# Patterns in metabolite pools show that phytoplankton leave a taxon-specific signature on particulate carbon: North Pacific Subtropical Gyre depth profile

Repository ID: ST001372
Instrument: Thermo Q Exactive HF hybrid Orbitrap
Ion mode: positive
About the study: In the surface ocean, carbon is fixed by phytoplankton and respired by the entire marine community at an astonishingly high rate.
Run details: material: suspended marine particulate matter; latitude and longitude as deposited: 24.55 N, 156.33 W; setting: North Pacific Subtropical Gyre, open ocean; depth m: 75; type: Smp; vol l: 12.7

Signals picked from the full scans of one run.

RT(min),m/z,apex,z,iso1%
6.89,245.186,5.4e4,-,-
6.89,211.169,4.6e4,-,-
6.89,227.164,4.1e4,-,-
6.90,302.212,9.3e4,-,-
6.90,135.097,4.7e4,-,-
6.90,134.090,8.0e4,-,-
6.90,301.179,5.6e4,-,-
6.91,133.084,5.1e4,-,-
6.92,156.991,1.9e5,-,-
6.93,111.021,3.6e5,-,-
6.95,123.046,1.3e5,-,-
6.95,269.045,4.7e4,-,-
6.96,127.039,6.1e5,-,-
6.96,141.047,3.1e5,-,-
6.96,110.060,1.0e5,-,-
6.96,261.110,1.0e5,1,16
6.96,126.055,9.7e4,-,-
6.96,111.044,9.1e4,-,-
6.96,96.045,8.3e4,-,-
6.96,127.050,7.9e4,-,-
6.96,129.055,7.2e4,-,-
6.96,99.045,6.4e4,-,-
6.96,168.066,5.4e4,-,-
6.96,227.128,4.0e4,-,-
6.98,396.802,4.4e5,2,49
6.98,792.596,4.6e4,1,63
7.00,156.991,1.6e5,-,-
7.00,131.035,5.3e4,-,-
7.01,148.106,6.3e4,-,-
7.01,111.020,3.4e5,-,-
7.02,292.158,1.2e5,-,-
7.02,148.106,1.3e5,-,-
7.02,286.162,1.1e5,1,14
7.02,181.056,5.0e4,-,-
7.03,241.104,6.7e5,1,13
7.03,156.991,1.9e5,-,-
7.03,147.100,7.9e4,-,-
7.03,225.044,6.5e4,-,-
7.03,240.098,5.3e4,-,-
7.04,188.563,1.8e5,-,-
